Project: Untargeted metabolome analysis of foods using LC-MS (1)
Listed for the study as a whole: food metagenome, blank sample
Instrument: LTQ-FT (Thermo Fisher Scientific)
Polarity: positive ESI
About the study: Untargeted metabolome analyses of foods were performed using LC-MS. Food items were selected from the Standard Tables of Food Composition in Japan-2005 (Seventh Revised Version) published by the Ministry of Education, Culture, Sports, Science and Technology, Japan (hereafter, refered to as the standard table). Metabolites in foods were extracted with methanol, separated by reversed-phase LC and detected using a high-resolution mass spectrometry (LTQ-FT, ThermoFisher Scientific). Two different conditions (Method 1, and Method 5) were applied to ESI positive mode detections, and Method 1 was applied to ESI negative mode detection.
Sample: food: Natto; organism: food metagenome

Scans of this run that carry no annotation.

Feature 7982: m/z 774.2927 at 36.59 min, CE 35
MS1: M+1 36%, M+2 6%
464.192 29
558.251 51
559.284 20
575.284 78
576.247 69
577.358 17
593.243 100
594.343 41
757.298 38
758.381 18

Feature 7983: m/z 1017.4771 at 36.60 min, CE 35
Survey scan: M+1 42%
455.276 49
456.426 18
505.287 25
700.412 12
717.457 100
718.427 73
755.278 12
999.611 13
1000.509 27
1001.446 25

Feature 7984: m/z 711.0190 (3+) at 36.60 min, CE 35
638.736 23
644.692 40
909.807 64
957.349 24
966.023 65
966.651 100
1976.291 48
1987.898 27
1989.566 32
1998.855 69

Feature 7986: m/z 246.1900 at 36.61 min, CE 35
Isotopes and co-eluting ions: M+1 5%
86.026 100
87.002 84
132.087 7
133.044 10
200.073 44
217.853 3
228.043 48

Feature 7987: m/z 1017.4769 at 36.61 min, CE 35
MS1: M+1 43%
455.320 49
456.344 19
505.318 24
506.423 12
700.414 12
717.417 93
718.515 100
755.272 12
1000.512 36
1001.548 30

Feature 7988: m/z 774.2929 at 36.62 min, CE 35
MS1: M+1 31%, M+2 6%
464.270 38
558.328 53
559.285 45
575.288 67
576.288 99
577.382 31
593.209 100
594.235 79
756.483 28
757.357 50

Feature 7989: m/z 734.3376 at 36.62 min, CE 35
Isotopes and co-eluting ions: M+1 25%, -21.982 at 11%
445.155 9
518.319 29
530.138 3
534.307 3
540.384 17
558.205 59
597.450 7
615.249 14
698.328 7
716.332 100

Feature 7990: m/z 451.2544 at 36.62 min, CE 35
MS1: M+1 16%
185.134 43
212.992 100
239.065 52
257.158 23
270.149 30
277.146 10
405.385 14
432.317 18
433.360 83
441.933 23

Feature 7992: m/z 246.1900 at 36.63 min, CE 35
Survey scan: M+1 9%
85.987 100
87.017 64
132.975 13
146.991 3
199.991 44
216.883 5
217.901 8
228.144 46
237.145 8

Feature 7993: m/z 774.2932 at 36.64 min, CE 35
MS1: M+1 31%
464.217 27
558.287 48
559.212 36
575.300 64
576.286 100
577.238 24
593.273 93
594.272 58
757.378 36
758.330 31

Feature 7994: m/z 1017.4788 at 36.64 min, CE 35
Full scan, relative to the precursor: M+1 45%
455.319 50
456.291 15
505.295 24
717.434 100
718.527 57
738.365 11
755.342 13
999.674 16
1000.555 28
1001.444 17

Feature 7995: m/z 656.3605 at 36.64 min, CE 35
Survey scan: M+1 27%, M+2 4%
245.176 44
246.176 9
299.087 47
300.142 14
384.286 27
385.300 14
395.241 10
412.188 100
413.190 58
639.339 8

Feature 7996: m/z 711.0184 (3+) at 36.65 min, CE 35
644.712 75
801.820 19
852.382 24
909.471 32
910.251 41
957.362 22
966.044 59
966.789 100
1873.686 19
1941.793 21

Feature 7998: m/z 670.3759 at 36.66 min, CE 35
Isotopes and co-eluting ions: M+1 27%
371.177 5
427.168 9
486.223 3
527.320 4
537.350 4
538.371 4
555.285 100
653.377 6

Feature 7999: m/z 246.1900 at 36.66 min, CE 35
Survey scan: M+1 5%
85.935 100
86.971 73
119.958 4
131.930 8
133.116 10
198.929 12
200.061 52
217.940 7
228.011 35
237.887 4

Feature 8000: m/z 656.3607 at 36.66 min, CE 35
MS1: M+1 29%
245.121 46
246.195 13
299.135 47
300.241 14
384.200 22
385.216 16
395.206 13
412.166 100
413.190 57
639.396 12

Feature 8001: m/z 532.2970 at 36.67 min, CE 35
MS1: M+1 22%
231.127 4
249.093 4
355.136 4
362.176 4
373.263 5
383.263 14
401.200 35
413.166 31
496.232 6
514.270 100

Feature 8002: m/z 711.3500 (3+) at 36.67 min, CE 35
638.850 16
644.673 58
801.863 16
909.837 56
957.410 17
966.299 100
967.095 20
1921.680 16
1984.896 16
1991.391 28

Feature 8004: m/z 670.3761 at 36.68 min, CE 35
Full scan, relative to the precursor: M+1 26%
298.069 2
371.322 4
409.175 2
427.198 8
442.258 3
527.365 4
537.301 3
538.297 4
555.268 100
653.401 4

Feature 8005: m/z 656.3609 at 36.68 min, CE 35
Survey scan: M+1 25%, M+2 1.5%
245.121 42
299.077 38
300.135 10
367.289 7
384.220 26
385.328 7
395.241 11
412.175 100
413.259 29
639.477 6

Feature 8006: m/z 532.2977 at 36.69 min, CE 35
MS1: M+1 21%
231.062 3
249.121 4
355.177 6
373.232 6
383.113 19
385.126 5
401.227 33
413.159 35
496.213 8
514.276 100

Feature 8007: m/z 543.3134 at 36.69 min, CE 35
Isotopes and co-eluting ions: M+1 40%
230.128 100
341.257 23
343.248 28
410.218 5
428.227 11
443.384 33
525.344 15
527.477 8
533.883 11
534.814 7

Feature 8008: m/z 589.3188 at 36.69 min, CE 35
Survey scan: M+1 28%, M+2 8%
228.163 4
313.178 7
341.131 20
362.202 4
424.203 4
442.266 7
452.159 7
470.212 67
553.479 4
571.311 100

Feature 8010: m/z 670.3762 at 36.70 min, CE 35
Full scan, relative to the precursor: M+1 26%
371.216 5
409.145 2
427.173 8
486.335 2
527.433 4
537.338 4
538.207 4
555.347 100
653.406 4

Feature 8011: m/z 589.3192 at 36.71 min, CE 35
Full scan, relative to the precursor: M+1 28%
228.046 3
313.223 6
341.120 20
362.063 4
424.165 4
442.324 8
452.228 9
470.249 68
553.319 5
571.317 100

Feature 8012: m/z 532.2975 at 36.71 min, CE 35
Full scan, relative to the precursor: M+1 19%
231.063 4
249.095 4
355.238 4
362.199 4
373.186 7
383.093 19
401.103 45
413.205 26
496.214 7
514.296 100

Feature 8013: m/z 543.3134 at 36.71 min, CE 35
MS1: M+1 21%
230.087 100
341.190 17
343.240 27
411.324 6
428.250 12
443.220 35
443.915 8
525.342 12
526.241 9
534.088 9

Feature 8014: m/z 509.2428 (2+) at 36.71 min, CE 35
284.133 30
285.195 9
301.064 44
302.102 12
359.469 11
492.971 8
501.103 44
717.474 100
718.462 87
719.401 19

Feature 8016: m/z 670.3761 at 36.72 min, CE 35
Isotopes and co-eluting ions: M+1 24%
371.204 5
427.245 7
428.316 3
527.331 3
537.283 3
538.279 5
555.291 100
556.289 50
653.372 4
654.300 3

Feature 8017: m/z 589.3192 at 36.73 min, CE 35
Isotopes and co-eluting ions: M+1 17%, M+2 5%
227.947 4
313.078 7
339.145 4
341.184 19
362.262 4
442.269 7
452.136 9
470.238 67
553.173 4
571.298 100
